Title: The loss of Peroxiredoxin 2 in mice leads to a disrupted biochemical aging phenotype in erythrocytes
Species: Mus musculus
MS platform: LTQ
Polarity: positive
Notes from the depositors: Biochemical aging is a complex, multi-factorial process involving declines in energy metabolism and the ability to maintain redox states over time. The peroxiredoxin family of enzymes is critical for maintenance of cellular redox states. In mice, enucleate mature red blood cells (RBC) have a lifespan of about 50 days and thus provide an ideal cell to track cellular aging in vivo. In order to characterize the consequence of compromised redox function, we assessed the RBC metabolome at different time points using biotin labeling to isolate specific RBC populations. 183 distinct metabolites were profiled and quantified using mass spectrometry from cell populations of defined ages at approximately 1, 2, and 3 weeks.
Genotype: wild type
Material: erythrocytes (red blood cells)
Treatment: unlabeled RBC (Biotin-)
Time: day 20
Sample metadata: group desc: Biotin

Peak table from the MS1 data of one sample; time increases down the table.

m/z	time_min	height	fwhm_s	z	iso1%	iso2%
530.9	6.27	2.2e4	5	-	-	-
754.2	6.27	2.0e4	4	-	-	-
405.1	6.27	2.0e4	3	-	-	-
817.7	6.27	1.8e4	5	-	-	-
542.3	6.27	1.7e4	3	-	-	-
379.4	6.27	1.6e4	6	-	-	-
457.4	6.27	1.2e4	3	-	-	-
879.7	6.27	9.9e3	5	-	-	-
279.1	6.28	5.9e4	25	-	-	-
425.6	6.28	3.6e4	6	-	-	-
540.3	6.28	2.8e4	2	-	-	-
437.9	6.28	2.6e4	1	-	-	-
269.2	6.28	2.2e4	4	-	-	-
504.4	6.28	2.0e4	4	-	-	-
712.0	6.28	1.7e4	3	-	-	-
237.1	6.28	1.7e4	2	-	-	-
524.1	6.28	1.7e4	5	-	-	-
459.9	6.28	1.6e4	3	-	-	-
636.5	6.28	1.2e4	5	-	-	-
537.0	6.28	7.1e3	2	-	-	-
273.1	6.29	2.8e4	5	-	-	-
405.4	6.29	2.1e4	2	-	-	-
496.3	6.29	1.6e4	6	-	-	-
291.0	6.29	1.5e4	7	-	-	-
347.3	6.29	1.3e4	6	-	-	-
872.1	6.29	1.2e4	2	-	-	-
609.3	6.29	1.2e4	2	-	-	-
510.1	6.29	1.1e4	4	-	-	-
666.7	6.29	9.9e3	2	-	-	-
326.5	6.29	5.5e4	3	-	-	-
312.3	6.29	2.5e4	3	-	-	-
293.1	6.29	1.7e4	6	-	-	-
282.4	6.29	1.5e4	2	-	-	-
600.2	6.29	1.3e4	4	-	-	-
248.9	6.29	1.2e4	2	-	-	-
276.0	6.29	1.2e4	8	-	-	-
812.2	6.30	6.9e4	2	1	45	-
174.2	6.30	6.8e4	14	-	-	-
546.1	6.30	5.3e4	2	-	-	-
322.9	6.30	4.3e4	2	-	-	-
327.0	6.30	3.8e4	8	-	-	-
221.1	6.30	2.2e4	13	-	-	-
318.9	6.30	2.1e4	3	-	-	-
267.2	6.30	1.9e4	17	-	-	-
466.1	6.30	1.2e4	2	-	-	-
342.2	6.30	1.0e4	4	-	-	-
482.1	6.30	8.8e3	2	-	-	-
374.9	6.30	8.6e3	2	-	-	-
571.1	6.30	7.3e3	2	-	-	-
336.2	6.31	5.3e4	4	-	-	-
410.1	6.31	4.8e4	4	-	-	-
321.0	6.31	2.9e4	13	-	-	-
188.1	6.31	2.6e4	14	-	-	-
254.1	6.31	2.2e4	10	-	-	-
321.6	6.31	2.0e4	8	-	-	-
804.2	6.31	1.9e4	2	-	-	-
406.5	6.31	1.7e4	6	-	-	-
238.1	6.31	1.5e4	8	-	-	-
453.2	6.31	9.9e3	4	-	-	-
443.3	6.31	8.4e3	3	-	-	-
380.4	6.31	8.2e3	6	-	-	-
746.3	6.31	6.7e3	3	-	-	-
288.1	6.31	2.2e4	13	-	-	-
251.1	6.31	2.1e4	22	-	-	-
456.0	6.31	1.5e4	4	-	-	-
339.9	6.31	1.3e4	5	-	-	-
428.9	6.31	1.2e4	4	-	-	-
578.0	6.31	8.5e3	3	-	-	-
317.1	6.32	2.0e4	8	-	-	-
320.0	6.32	1.9e4	8	-	-	-
360.1	6.32	1.0e4	9	-	-	-
632.9	6.32	7.7e3	2	-	-	-
108.2	6.32	6.8e3	2	-	-	-
114.2	6.33	3.5e4	45	-	-	-
230.2	6.33	2.8e4	8	-	-	-
256.2	6.33	2.6e4	17	-	-	-
257.1	6.33	2.5e4	8	-	-	-
225.1	6.33	2.2e4	19	-	-	-
292.1	6.33	2.2e4	6	-	-	-
263.0	6.33	2.0e4	7	-	-	-
158.2	6.33	1.7e4	41	-	-	-
398.0	6.33	1.6e4	4	-	-	-
319.1	6.33	1.5e4	5	-	-	-
372.0	6.33	1.3e4	3	-	-	-
362.9	6.33	9.7e3	2	-	-	-
471.9	6.33	8.4e3	3	-	-	-
245.2	6.33	4.8e4	8	-	-	-
262.1	6.33	2.7e4	3	-	-	-
258.1	6.33	2.4e4	5	-	-	-
272.1	6.33	2.2e4	11	-	-	-
244.1	6.33	2.1e4	10	-	-	-
322.3	6.33	2.0e4	8	-	-	-
264.0	6.33	1.9e4	12	-	-	-
125.2	6.33	1.4e4	13	-	-	-
282.1	6.33	1.4e4	10	-	-	-
358.3	6.33	1.0e4	5	-	-	-
467.0	6.33	7.5e3	4	-	-	-
517.2	6.33	7.4e3	2	1	52	-
184.1	6.34	5.3e4	19	-	-	-
215.1	6.34	2.5e4	25	-	-	-
274.1	6.34	1.8e4	6	-	-	-
366.3	6.34	1.2e4	3	-	-	-
441.4	6.34	8.0e3	3	-	-	-
202.0	6.35	6.6e4	18	-	-	-
243.1	6.35	2.2e4	12	-	-	-
241.1	6.35	2.1e4	10	-	-	-
146.2	6.35	2.1e4	22	-	-	-
261.1	6.35	1.6e4	9	-	-	-
278.2	6.35	5.4e4	9	-	-	-
178.0	6.35	3.7e4	61	-	-	-
295.0	6.35	2.9e4	10	-	-	-
300.0	6.35	2.4e4	10	-	-	-
227.1	6.35	2.3e4	18	-	-	-
368.5	6.35	2.3e4	12	-	-	-
228.1	6.35	2.2e4	14	-	-	-
214.1	6.35	2.2e4	13	-	-	-
216.1	6.35	2.0e4	28	-	-	-
132.2	6.35	1.8e4	21	-	-	-
118.2	6.35	1.5e4	33	-	-	-
170.1	6.36	3.4e4	24	-	-	-
286.0	6.36	1.9e4	13	-	-	-
154.2	6.36	1.5e4	19	-	-	-
237.2	6.36	1.5e4	8	-	-	-
275.2	6.36	1.4e4	4	-	-	-
365.0	6.36	1.0e4	3	-	-	-
122.2	6.36	9.8e3	5	-	-	-
374.2	6.36	8.8e3	15	-	-	-
171.2	6.37	4.6e4	38	-	-	-
468.9	6.37	1.4e4	9	-	-	-
346.9	6.37	9.8e3	5	-	-	-
334.0	6.37	7.1e3	2	-	-	-
389.2	6.37	7.0e3	5	-	-	-
233.1	6.37	2.1e4	11	-	-	-
372.5	6.37	1.5e4	3	-	-	-
363.0	6.37	9.7e3	2	-	-	-
447.0	6.37	8.4e3	2	-	-	-
497.1	6.37	8.4e3	2	-	-	-
462.1	6.37	8.2e3	4	-	-	-
433.1	6.38	1.1e4	2	-	-	-
448.0	6.38	8.0e3	4	-	-	-
540.1	6.38	7.4e3	6	-	-	-
350.2	6.38	7.0e3	7	-	-	-
259.9	6.39	3.6e4	22	-	-	-
299.1	6.39	3.2e4	16	-	-	-
526.1	6.39	2.8e4	6	-	-	-
363.7	6.39	2.6e4	4	1	35	-
220.0	6.39	2.2e4	14	-	-	-
405.7	6.39	1.2e4	2	-	-	-
410.5	6.39	3.9e4	5	-	-	-
211.0	6.39	2.8e4	30	-	-	-
310.0	6.39	1.8e4	12	-	-	-
349.3	6.39	9.6e3	2	-	-	-
810.8	6.39	9.5e3	1	-	-	-
431.7	6.39	8.5e3	4	-	-	-
186.1	6.40	5.9e4	41	-	-	-
805.6	6.40	3.5e4	2	-	-	-
190.1	6.40	2.2e4	27	-	-	-
405.3	6.40	1.4e4	4	-	-	-
341.3	6.40	8.7e3	4	-	-	-
325.3	6.41	5.4e4	12	-	-	-
309.0	6.41	2.4e4	16	-	-	-
285.1	6.41	2.4e4	13	-	-	-
375.4	6.41	2.1e4	11	-	-	-
448.6	6.41	1.1e4	2	-	-	-
311.2	6.41	1.7e4	12	-	-	-
376.3	6.41	1.1e4	6	-	-	-
142.2	6.41	1.1e4	17	-	-	-
363.2	6.41	8.7e3	2	-	-	-
313.0	6.43	2.5e4	20	-	-	-
425.4	6.43	7.7e3	4	-	-	-
606.9	6.43	7.7e3	3	-	-	-
482.8	6.44	1.1e4	12	-	-	-
124.1	6.44	6.5e4	35	-	-	-
141.2	6.44	2.4e4	30	-	-	-
138.2	6.44	1.8e4	32	-	-	-
248.1	6.44	1.8e4	2	-	-	-
432.1	6.44	9.6e3	9	-	-	-
372.3	6.44	9.4e3	5	-	-	-
406.9	6.44	8.4e3	3	-	-	-
136.2	6.45	5.0e4	19	-	-	-
183.1	6.45	4.7e4	29	-	-	-
217.1	6.45	3.7e4	27	-	-	-
209.2	6.45	3.5e4	14	-	-	-
137.2	6.45	3.5e4	25	-	-	-
162.1	6.45	2.6e4	25	-	-	-
143.2	6.45	2.3e4	38	-	-	-
159.1	6.45	2.2e4	31	-	-	-
370.4	6.45	2.0e4	17	-	-	-
160.1	6.45	1.7e4	16	-	-	-
409.2	6.45	1.5e4	5	-	-	-
253.1	6.45	1.4e4	23	-	-	-
319.3	6.46	9.4e3	7	-	-	-
416.5	6.46	8.3e3	2	-	-	-
411.5	6.47	5.7e4	6	-	-	-
410.1	6.47	1.8e4	5	-	-	-
804.6	6.47	1.4e4	6	-	-	-
431.8	6.47	6.7e3	2	-	-	-
425.8	6.47	1.1e4	3	-	-	-
349.0	6.47	8.0e3	2	-	-	-
369.3	6.48	5.0e4	22	-	-	-
